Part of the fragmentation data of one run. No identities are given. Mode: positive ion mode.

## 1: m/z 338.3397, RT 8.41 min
(111.120, 419)
(126.142, 89)
(128.110, 435)
(135.115, 298)
(151.153, 451)
(225.118, 266)
(241.907, 234)
(254.242, 298)
(279.219, 306)
(280.271, 564)
(289.888, 258)
(321.310, 314)
(321.342, 274)
(322.310, 516)
(336.169, 322)
(336.323, 282)
(338.340, 999)

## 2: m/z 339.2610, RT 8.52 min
(226.950, 461)
(255.249, 519)
(264.308, 902)
(273.182, 596)
(315.196, 692)
(319.109, 749)
(321.315, 999)
(337.104, 865)
(337.751, 442)

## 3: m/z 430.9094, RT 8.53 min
(146.974, 87)
(159.967, 100)
(203.795, 62)
(226.952, 999)
(227.946, 103)
(294.935, 77)
(319.301, 62)
(362.923, 56)
(428.305, 87)
(429.170, 92)
(429.282, 159)
(429.323, 103)

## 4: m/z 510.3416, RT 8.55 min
(167.068, 96)
(226.959, 125)
(231.190, 109)
(231.221, 123)
(232.133, 120)
(255.233, 130)
(268.156, 112)
(286.209, 96)
(311.216, 99)
(325.253, 85)
(339.242, 107)
(369.256, 107)
(411.316, 75)
(465.220, 109)
(467.360, 109)
(488.312, 115)
(507.353, 101)
(508.268, 117)
(508.327, 117)
(510.343, 999)

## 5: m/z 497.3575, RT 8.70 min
(82.056, 111)
(148.047, 72)
(158.965, 123)
(179.991, 99)
(195.102, 132)
(199.828, 90)
(226.951, 999)
(227.201, 66)
(227.955, 81)
(228.960, 144)
(294.947, 162)
(295.944, 99)
(313.258, 168)
(314.094, 165)
(331.214, 135)
(332.229, 156)
(355.253, 117)
(360.337, 96)
(362.922, 540)
(363.934, 123)
(364.935, 81)
(399.296, 84)
(413.313, 117)
(430.147, 126)
(430.915, 159)
(431.308, 126)
(439.335, 114)
(455.131, 126)
(458.717, 72)
(491.258, 117)
(493.807, 72)
(494.258, 153)
(494.537, 102)
(495.326, 267)
(495.834, 117)
(497.356, 516)

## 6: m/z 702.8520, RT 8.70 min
(158.966, 589)
(226.949, 418)
(227.784, 118)
(227.952, 207)
(232.940, 134)
(233.119, 166)
(294.942, 175)
(360.330, 106)
(362.926, 292)
(363.032, 150)
(365.129, 114)
(408.025, 231)
(427.312, 122)
(429.256, 134)
(430.913, 999)
(431.921, 300)
(452.286, 130)
(481.322, 110)
(498.892, 175)
(499.929, 158)
(538.457, 231)
(538.665, 114)
(547.296, 122)
(553.384, 138)
(566.886, 215)
(567.889, 166)
(568.905, 118)
(583.889, 162)
(633.434, 114)
(634.050, 203)
(635.434, 130)
(638.503, 134)
(655.488, 110)
(658.068, 215)
(661.530, 130)
(679.760, 227)

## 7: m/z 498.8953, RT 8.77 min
(95.084, 91)
(184.892, 118)
(226.951, 999)
(228.972, 96)
(249.180, 83)
(294.935, 83)
(294.959, 69)
(320.101, 85)
(342.810, 67)
(355.261, 96)
(362.932, 454)
(381.160, 107)
(383.776, 112)
(399.296, 104)
(430.911, 85)
(431.312, 80)
(435.157, 112)
(446.948, 88)
(458.147, 96)
(467.451, 99)
(476.235, 51)
(493.325, 51)
(495.259, 53)
(496.846, 45)
(497.361, 134)

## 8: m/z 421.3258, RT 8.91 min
(168.199, 83)
(216.948, 300)
(226.952, 550)
(233.864, 533)
(271.716, 366)
(293.099, 783)
(318.817, 583)
(319.037, 800)
(358.420, 333)
(375.180, 999)
(403.266, 800)
(416.955, 283)
(419.200, 600)

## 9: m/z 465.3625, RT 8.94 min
(174.051, 371)
(194.782, 45)
(209.074, 250)
(226.072, 159)
(226.946, 235)
(230.912, 159)
(362.941, 303)
(395.237, 341)
(397.234, 204)
(463.309, 303)
(463.363, 999)
(463.435, 280)

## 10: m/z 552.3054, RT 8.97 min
(93.971, 119)
(111.118, 127)
(142.905, 95)
(142.938, 999)
(144.930, 88)
(149.117, 134)
(160.951, 127)
(226.953, 78)
(240.227, 119)
(243.101, 80)
(299.355, 83)
(362.912, 88)
(371.758, 105)
(375.459, 83)
(475.290, 73)
(483.373, 90)
(486.243, 90)
(491.816, 97)
(492.323, 93)
(510.789, 93)
(510.906, 107)
(511.284, 787)
(512.284, 750)
(513.292, 146)
(514.295, 80)
(517.287, 141)
(518.288, 258)
(523.512, 76)
(523.785, 115)
(529.279, 136)
(529.305, 292)
(530.287, 95)
(530.319, 90)
(549.371, 80)
(549.768, 144)
(550.636, 85)

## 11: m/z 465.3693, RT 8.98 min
(169.899, 10)
(190.899, 45)
(196.096, 65)
(218.785, 30)
(226.950, 113)
(234.880, 40)
(243.200, 58)
(251.129, 58)
(269.076, 42)
(281.141, 36)
(321.171, 39)
(333.984, 46)
(363.834, 56)
(367.255, 48)
(378.337, 46)
(391.339, 58)
(395.270, 24)
(444.948, 43)
(447.386, 37)
(459.512, 43)
(459.938, 34)
(460.562, 37)
(460.703, 73)
(460.771, 31)
(462.336, 33)
(462.657, 24)
(463.355, 54)
(463.522, 24)
(465.370, 999)

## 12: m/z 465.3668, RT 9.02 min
(94.068, 40)
(132.986, 82)
(158.962, 56)
(163.038, 50)
(167.150, 68)
(226.940, 84)
(285.301, 21)
(301.766, 71)
(322.867, 39)
(325.864, 45)
(331.141, 47)
(333.950, 26)
(347.299, 68)
(364.722, 51)
(413.260, 77)
(427.304, 68)
(436.187, 43)
(462.434, 66)
(463.230, 43)
(463.337, 60)
(463.779, 93)
(465.371, 999)

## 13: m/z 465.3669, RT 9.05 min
(158.962, 407)
(184.784, 796)
(216.920, 999)
(230.904, 629)
(273.034, 444)
(300.195, 500)
(367.747, 425)
(371.056, 388)
(383.098, 611)
(460.378, 518)
(463.241, 611)
(463.321, 592)
(463.355, 740)

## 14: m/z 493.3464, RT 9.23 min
(226.947, 369)
(271.274, 423)
(289.874, 348)
(352.103, 261)
(403.370, 380)
(422.864, 532)
(435.883, 304)
(453.358, 369)
(488.536, 304)
(491.210, 380)
(491.263, 576)
(491.377, 315)
(493.346, 999)

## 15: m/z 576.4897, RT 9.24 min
(98.900, 248)
(164.929, 272)
(184.892, 194)
(226.958, 127)
(269.262, 260)
(306.193, 212)
(330.113, 182)
(341.956, 230)
(353.269, 309)
(378.809, 170)
(393.293, 182)
(430.911, 200)
(437.880, 194)
(446.880, 242)
(497.418, 230)
(507.137, 164)
(508.281, 170)
(511.274, 182)
(512.724, 236)
(514.402, 194)
(538.332, 272)
(539.339, 260)
(548.334, 242)
(551.027, 260)
(552.364, 206)
(561.363, 139)
(566.263, 254)
(566.889, 157)
(569.451, 182)
(573.247, 266)
(573.457, 133)
(573.528, 242)
(574.363, 139)
(574.396, 279)
(574.692, 164)
(576.495, 999)

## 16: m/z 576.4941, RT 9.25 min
(142.934, 225)
(154.076, 194)
(162.931, 199)
(164.925, 282)
(192.185, 246)
(210.920, 141)
(252.869, 136)
(295.257, 214)
(306.891, 157)
(323.769, 173)
(372.160, 178)
(414.309, 199)
(444.003, 89)
(497.405, 173)
(513.306, 183)
(533.941, 58)
(541.788, 99)
(543.847, 167)
(545.259, 63)
(551.018, 26)
(552.023, 272)
(563.048, 115)
(563.143, 89)
(566.615, 146)
(567.235, 58)
(571.048, 58)
(573.413, 183)
(573.486, 167)
(573.548, 230)
(573.886, 84)
(574.349, 214)
(574.386, 267)
(574.459, 157)
(574.573, 141)
(576.499, 999)

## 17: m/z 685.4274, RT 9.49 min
(226.942, 164)
(230.922, 178)
(283.264, 160)
(303.157, 123)
(320.875, 146)
(362.763, 123)
(403.071, 123)
(430.911, 105)
(466.216, 173)
(470.312, 96)
(566.861, 182)
(593.834, 105)
(601.341, 100)
(619.367, 242)
(619.545, 119)
(620.532, 187)
(621.975, 169)
(629.358, 100)
(639.369, 182)
(639.414, 210)
(644.526, 219)
(646.555, 105)
(648.946, 146)
(681.614, 110)
(682.523, 105)
(682.789, 214)
(683.413, 182)
(683.464, 164)
(683.548, 87)
(685.436, 999)

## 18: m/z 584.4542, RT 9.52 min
(147.116, 393)
(165.051, 495)
(226.949, 538)
(267.165, 359)
(268.954, 282)
(308.863, 341)
(311.292, 307)
(311.927, 316)
(334.070, 350)
(343.761, 248)
(348.241, 265)
(370.970, 384)
(379.902, 248)
(406.113, 290)
(430.915, 213)
(431.204, 282)
(432.888, 350)
(439.318, 248)
(446.871, 265)
(498.901, 333)
(540.301, 162)
(541.639, 171)
(549.621, 384)
(553.562, 350)
(554.030, 248)
(568.146, 324)
(573.919, 299)
(575.489, 316)
(580.858, 282)
(581.351, 205)
(581.554, 359)
(582.399, 487)
(582.498, 410)
(582.889, 307)
(582.937, 171)
(584.461, 999)

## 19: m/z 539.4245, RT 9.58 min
(121.968, 129)
(128.090, 152)
(135.002, 99)
(198.994, 120)
(226.951, 117)
(268.965, 111)
(270.976, 242)
(271.976, 99)
(295.127, 61)
(319.152, 129)
(336.928, 102)
(362.933, 149)
(379.690, 126)
(382.456, 53)
(402.944, 123)
(404.924, 76)
(410.825, 143)
(415.684, 129)
(427.317, 38)
(454.313, 117)
(468.825, 111)
(504.475, 41)
(508.255, 134)
(521.542, 120)
(535.055, 55)
(536.612, 50)
(537.286, 76)
(537.318, 93)
(537.415, 67)
(539.428, 999)

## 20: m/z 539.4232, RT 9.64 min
(132.988, 330)
(189.998, 258)
(226.950, 322)
(272.259, 314)
(327.256, 193)
(335.269, 113)
(336.918, 137)
(403.243, 242)
(404.936, 282)
(429.323, 177)
(438.197, 362)
(494.273, 362)
(522.496, 266)
(523.480, 266)
(532.034, 145)
(535.432, 234)
(536.427, 314)
(536.773, 210)
(537.260, 290)
(537.368, 370)
(537.479, 290)
(537.622, 226)
(539.430, 999)

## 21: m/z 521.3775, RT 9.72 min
(88.065, 229)
(114.075, 29)
(117.880, 24)
(158.967, 190)
(163.840, 24)
(184.897, 156)
(226.958, 146)
(227.075, 78)
(250.259, 258)
(320.857, 151)
(341.187, 180)
(383.893, 151)
(388.857, 214)
(429.207, 161)
(453.188, 175)
(473.308, 175)
(498.889, 102)
(500.793, 195)
(518.033, 78)
(519.234, 185)
(519.280, 117)
(521.385, 999)

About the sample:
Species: Homo sapiens
Instrument: maXis
Preparation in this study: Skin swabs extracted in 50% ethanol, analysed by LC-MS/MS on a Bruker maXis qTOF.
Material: facial skin swab
Time: day 9
Study: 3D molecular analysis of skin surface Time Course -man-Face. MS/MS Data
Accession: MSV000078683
